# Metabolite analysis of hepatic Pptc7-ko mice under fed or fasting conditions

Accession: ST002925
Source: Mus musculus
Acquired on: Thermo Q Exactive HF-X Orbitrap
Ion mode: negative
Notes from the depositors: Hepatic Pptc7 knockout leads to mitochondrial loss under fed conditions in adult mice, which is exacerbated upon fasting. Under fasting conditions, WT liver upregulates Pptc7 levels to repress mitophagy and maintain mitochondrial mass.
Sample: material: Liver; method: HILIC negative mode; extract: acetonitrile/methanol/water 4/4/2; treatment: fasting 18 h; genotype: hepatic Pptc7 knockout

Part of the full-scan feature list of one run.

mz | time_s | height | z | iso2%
140.985 | 925 | 1.3e6 | - | -
136.990 | 927 | 2.6e6 | - | -
136.935 | 928 | 6.9e5 | - | -
140.985 | 929 | 1.3e6 | - | -
155.038 | 929 | 7.3e5 | - | -
470.885 | 931 | 1.1e6 | - | -
433.831 | 931 | 9.0e5 | - | -
352.857 | 932 | 2.4e6 | - | -
373.897 | 932 | 1.6e6 | - | -
74.024 | 933 | 1.6e6 | - | -
88.039 | 933 | 8.2e5 | - | -
209.933 | 935 | 1.4e6 | - | -
276.931 | 935 | 6.5e5 | - | -
140.985 | 937 | 1.4e6 | - | -
101.023 | 939 | 7.0e5 | - | -
91.029 | 939 | 1.2e6 | - | -
124.006 | 939 | 1.1e6 | - | -
412.824 | 940 | 5.3e6 | - | -
82.953 | 942 | 4.5e6 | - | -
95.979 | 942 | 1.8e6 | - | -
136.935 | 943 | 6.8e5 | - | -
155.038 | 943 | 7.7e5 | - | -
173.000 | 943 | 7.3e5 | - | -
140.985 | 945 | 1.5e6 | - | -
172.917 | 945 | 7.9e5 | - | -
91.029 | 948 | 1.3e6 | - | -
175.953 | 948 | 7.9e5 | - | -
136.935 | 949 | 6.5e5 | - | -
136.990 | 949 | 2.6e6 | - | -
154.967 | 953 | 8.5e5 | - | -
140.985 | 957 | 1.3e6 | - | -
136.935 | 957 | 7.0e5 | - | -
84.950 | 957 | 1.5e6 | - | -
76.969 | 960 | 1.2e6 | - | -
432.832 | 960 | 3.7e6 | - | -
274.880 | 960 | 2.0e6 | - | -
103.039 | 960 | 1.1e6 | - | -
295.887 | 960 | 1.0e6 | - | -
689.713 | 960 | 7.4e5 | - | -
140.985 | 961 | 1.4e6 | - | -
